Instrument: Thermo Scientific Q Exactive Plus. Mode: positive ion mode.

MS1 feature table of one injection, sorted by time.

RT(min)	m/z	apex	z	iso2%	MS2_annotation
13.72	674.5031	3.1e7	1	8
13.72	386.2891	6.8e6	-	-
13.74	630.4769	5.9e7	1	7
13.76	391.2444	1.6e7	1	2
13.76	351.2522	1.2e7	1	-	C21H35O4+
13.76	369.2627	1.1e7	1	-
13.76	309.2417	8.9e6	1	2
13.77	586.4507	1.1e8	1	7
13.77	591.4061	6.2e6	1	8
13.77	569.4244	4.5e6	1	-
13.80	542.4243	2.0e8	1	6
13.80	547.3795	9.8e6	1	7
13.80	525.3979	8.7e6	1	-	C27H57O9+
13.82	498.3981	2.5e8	1	5
13.82	311.2570	1.9e7	1	-	C19H35O3+
13.82	503.3534	1.5e7	1	5
13.82	481.3718	1.3e7	1	-	C25H53O8+
13.84	380.2993	5.3e6	1	-	C19H42NO6+
13.85	454.3722	4.3e8	1	4
13.85	459.3276	3.6e7	1	4
13.85	437.3459	3.1e7	1	4
13.85	110.0196	7.7e6	-	-
13.85	424.3254	5.7e6	1	-
13.85	762.5542	5.1e6	1	-
13.85	468.3514	4.5e6	1	-
13.86	584.4349	7.8e6	1	-	C29H62NO10+
13.87	410.3463	2.9e8	1	3
13.87	415.3016	3.8e7	1	3
13.87	393.3198	2.9e7	1	3
13.87	718.5287	9.3e6	1	12
13.87	98.5117	6.1e6	-	-
13.89	366.3203	9.9e7	1	3
13.89	349.2938	2.9e7	1	-
13.89	674.5025	2.4e7	1	9
13.89	540.4086	1.4e7	1	-
13.89	371.2757	1.2e7	1	-
13.91	630.4766	4.1e7	1	8
13.91	496.3828	2.2e7	1	-
13.91	322.2944	1.9e7	1	52	C17H40NO4+
13.91	305.2678	1.4e7	1	-	C17H37O4+
13.91	635.4322	7.9e6	1	-
13.93	283.2624	4.1e8	1	2
13.93	586.4508	7.9e7	1	7
13.93	265.2520	6.8e7	1	2	C18H33O+
13.93	591.4062	1.2e7	1	-
13.93	247.2416	8.6e6	1	-	C18H31+
13.93	601.5384	8.4e6	1	-
13.93	271.2625	5.9e6	1	-	C17H35O2+
13.93	213.1843	4.5e6	1	-
13.94	547.3800	1.1e7	1	8
13.95	542.4247	1.2e8	1	6
13.95	452.3572	2.8e7	1	-
13.97	498.3987	2.0e8	1	5
13.97	503.3540	1.6e7	1	5
13.97	481.3723	9.4e6	1	-
13.98	454.3726	2.5e8	1	4	C23H52NO7+
13.98	366.3206	7.4e7	1	3
13.98	459.3280	3.6e7	1	4
13.98	349.2941	2.7e7	1	-
13.98	408.3311	2.6e7	1	-	C21H46NO6+
13.98	437.3463	1.4e7	1	-
13.98	269.2469	1.3e7	1	-	C17H33O2+
13.98	371.2760	1.2e7	1	-
13.98	463.3416	5.7e6	2	-
13.99	410.3466	2.2e8	1	3	C21H48NO6+
13.99	415.3019	3.6e7	1	3
13.99	393.3201	2.3e7	1	3
13.99	322.2946	1.5e7	1	-
13.99	305.2680	1.3e7	1	-
13.99	688.5187	5.0e6	1	12
13.99	327.2499	4.8e6	1	-
14.00	324.2890	9.5e7	1	2	C20H38NO2+
14.00	441.3286	9.5e6	2	-
14.00	644.4925	7.7e6	1	10
14.00	346.2709	4.6e6	1	-	C20H37NNaO2+
14.02	311.2574	4.1e7	1	-	C19H35O3+
14.02	364.3049	1.0e7	1	-	C19H42NO5+
14.02	329.2679	7.1e6	1	-
14.02	820.5968	5.6e6	1	12
14.03	468.3518	4.5e6	1	-
14.04	776.5705	1.1e7	1	11	C38H82NO14+
14.06	299.2574	1.9e7	1	-	C18H35O3+
14.06	321.2393	5.4e6	1	-
14.07	600.4664	1.4e7	1	7	C30H66NO10+
14.08	732.5446	1.9e7	1	11
14.11	688.5185	3.7e7	1	9
14.11	556.4405	2.7e7	1	6
14.14	644.4925	7.4e7	1	8
14.14	649.4478	4.5e6	1	-
14.15	98.5117	5.2e6	-	-
14.16	600.4664	1.5e8	1	7
14.16	605.4216	8.9e6	1	8
14.16	110.0197	6.6e6	-	-
14.18	297.2782	1.4e7	1	-
14.19	539.4140	4.7e6	1	-
14.20	556.4405	2.3e8	1	6
14.20	561.3958	1.2e7	1	6
14.21	642.4769	5.6e6	1	-
14.21	462.3519	4.9e6	2	-
14.23	512.4141	3.1e8	1	5
14.23	517.3694	1.8e7	1	7
14.23	495.3877	8.6e6	1	5
14.24	598.4505	1.2e7	1	-
14.24	732.5445	5.8e6	1	11
14.25	468.3881	3.8e8	1	5
14.25	473.3433	4.4e7	1	5
14.25	451.3617	1.6e7	1	-
14.25	428.2995	5.1e6	-	-	C23H42NO6+
14.27	554.4247	1.7e7	1	-
14.27	688.5184	1.1e7	1	11
14.27	441.3715	1.1e7	1	-	C30H49O2+
14.28	424.3621	2.1e8	1	4
14.28	429.3175	3.3e7	1	4
14.28	644.4924	2.0e7	1	8
14.28	407.3357	1.7e7	1	3
14.28	436.3409	4.9e6	1	-	C26H46NO4+
14.28	441.2964	4.7e6	1	-
14.31	380.3361	5.9e7	1	3
14.31	600.4664	3.0e7	1	7
14.31	510.3985	2.5e7	1	-
14.31	363.3096	1.6e7	1	3	C20H43O5+
14.31	385.2915	9.7e6	1	3
14.31	323.2938	4.5e6	1	-
14.32	556.4405	4.9e7	1	6	C28H62NO9+
14.33	512.4142	6.7e7	1	6
14.33	466.3727	2.5e7	1	-
14.33	517.3696	7.3e6	1	-	C26H54NaO8+
14.35	300.2890	2.6e7	1	2	Palmitoylethanolamide, C18H37NO2 [M+H]+
14.35	336.3100	8.6e6	1	2	C18H42NO4+
14.35	319.2836	7.7e6	1	-	C18H39O4+
14.35	470.3493	4.5e6	2	-
14.36	468.3882	8.5e7	1	4	C24H54NO7+
14.36	473.3436	1.1e7	1	4	C24H50NaO7+
14.37	422.3465	1.9e7	1	-	C22H48NO6+
14.37	448.3364	5.7e6	2	-
14.39	321.2782	7.1e6	1	-	C21H37O2+
14.40	482.3677	5.2e6	1	-	C24H52NO8+
14.40	702.5344	4.9e6	1	11
14.44	658.5085	8.0e6	1	9
14.44	438.3418	5.1e6	1	-	C22H48NO7+
14.44	790.5867	4.7e6	1	11
14.45	398.2319	5.4e6	1	-
14.47	746.5606	6.9e6	1	11
14.48	393.2603	1.3e7	1	3
14.49	702.5343	1.2e7	1	10
14.52	658.5080	2.6e7	1	8
14.53	326.3046	3.7e7	1	2
14.56	614.4821	4.2e7	1	7
14.57	491.3728	6.0e6	2	-
14.58	570.4563	6.3e7	1	7
14.61	526.4301	9.8e7	1	6
14.61	531.3854	1.1e7	1	5
14.64	487.3594	1.4e7	1	4
14.64	568.4408	7.1e6	1	-
14.65	482.4041	9.1e7	1	5
14.66	524.4144	6.0e6	1	-
14.68	438.3781	4.6e7	1	4
14.68	443.3334	1.0e7	1	4
14.70	480.3884	7.1e6	1	-	C25H54NO7+
14.72	394.3521	7.8e6	1	3
14.74	436.3626	4.5e6	1	-	C23H50NO6+
14.89	520.3938	5.0e6	2	-
14.92	336.2891	5.9e6	1	-	C21H38NO2+
14.94	628.4980	8.2e6	1	8
14.97	584.4718	7.9e6	1	7
15.01	540.4455	1.5e7	1	6
15.03	496.4196	1.2e7	1	5
15.09	452.3937	4.6e6	1	4
18.06	226.9509	2.2e7	-	-
18.06	118.0858	8.5e6	-	-
18.06	144.9818	6.8e6	1	48
18.06	158.9636	5.2e6	-	-
18.06	102.1274	5.1e6	1	-
18.06	128.1430	4.7e6	1	-
18.07	98.5116	8.9e6	-	-
18.09	112.0175	1.2e7	-	-
18.09	139.9874	1.1e7	1	39
18.09	182.9846	7.4e6	1	85
18.10	111.0198	2.8e7	-	-
18.10	110.0196	2.8e7	-	-
18.10	99.5118	1.2e7	-	-
18.10	113.9633	1.1e7	1	25
18.12	154.9897	9.3e6	1	20
18.18	98.5116	1.9e7	1	-
18.21	98.5116	1.7e7	1	-
